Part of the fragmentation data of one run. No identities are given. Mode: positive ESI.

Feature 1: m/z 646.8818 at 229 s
m/z,intensidad (%)
645.018,5
644.009,15
635.428,5
634.426,8
325.224,4
245.133,10
244.128,100
227.103,7
226.152,9
201.119,5
173.128,9
147.077,23

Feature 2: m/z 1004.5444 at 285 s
m/z,intensidad (%)
1004.546,61
840.468,6
839.465,20
807.411,9
806.409,20
741.402,6
740.400,8
737.374,9
736.376,28
735.373,71
571.294,4
570.294,14
542.264,4
515.305,5
514.304,15
493.256,6
492.253,23
491.250,100
486.307,7
473.242,7
472.224,4
471.224,12
367.234,6
327.173,5
326.171,25
316.166,8
270.180,8
265.153,6
245.128,11
227.102,20
217.135,8

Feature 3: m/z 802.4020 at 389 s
m/z,intensidad (%)
784.392,8
622.336,5
604.317,8
586.314,9
558.306,6
557.305,23
556.303,68
538.289,10
478.289,6
390.138,5
350.146,8
338.276,17
337.272,100
294.075,9
220.038,8
206.104,5
188.089,6
170.078,5
152.071,6
122.058,7

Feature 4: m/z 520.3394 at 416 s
m/z,intensidad (%)
520.338,23
502.325,4
460.253,5
459.251,7
313.275,7
185.077,7
184.073,100
146.981,13
125.000,9
104.106,14
86.094,6

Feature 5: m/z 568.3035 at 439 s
m/z,intensidad (%)
568.305,100
551.302,8
550.296,27
489.336,15
488.339,40
471.325,5
470.327,23
414.300,5
396.286,11
335.257,5
136.075,11
98.982,7

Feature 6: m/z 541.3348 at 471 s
m/z,intensidad (%)
541.335,100
380.285,4
379.283,16
185.041,20
184.070,4
104.106,2

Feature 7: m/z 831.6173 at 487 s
m/z,intensidad (%)
477.333,12
443.266,7
428.310,4
427.305,28
387.240,4
378.271,15
377.266,100

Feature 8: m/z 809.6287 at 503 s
m/z,intensidad (%)
479.348,11
354.269,16
353.266,100
184.072,7

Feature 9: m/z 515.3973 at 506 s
m/z,intensidad (%)
405.255,12
388.247,7
387.243,30
369.238,5
359.261,8
352.249,4
351.260,10
350.760,62
350.258,100
332.219,7
331.215,43
314.206,6
313.275,8
313.206,20
295.192,7
240.147,7
239.235,5
231.142,52
223.049,26
167.024,10
149.011,16
130.999,8
121.032,5
112.026,18
95.085,5
85.099,4

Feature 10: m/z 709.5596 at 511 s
m/z,intensidad (%)
380.286,18
379.282,75
354.268,20
353.266,100

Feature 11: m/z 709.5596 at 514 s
m/z,intensidad (%)
380.285,24
379.283,100
357.300,7
354.267,6
353.266,38
339.289,21
265.251,19
247.241,8

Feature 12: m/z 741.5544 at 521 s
m/z,intensidad (%)
417.215,7
416.220,10
415.218,38
414.222,23
413.220,94
412.220,9
411.220,53
410.222,12
386.257,9
385.762,8
385.261,21
384.263,8
383.762,7
382.290,30
381.289,84
380.286,100
379.283,42
357.299,6
356.192,10
355.192,46
354.194,7
340.294,8
339.289,43
339.180,5
337.184,17
336.184,9
306.276,6
266.252,12
265.252,67
248.245,5
247.241,20
245.032,5
149.134,7
135.113,6
121.099,6
95.084,5

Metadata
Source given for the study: food metagenome
MS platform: maXis
Material: food and beverage
Extract: ethanol
Method: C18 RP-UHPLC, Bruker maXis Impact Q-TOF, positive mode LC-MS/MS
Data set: Global Foodomics dataset 3500
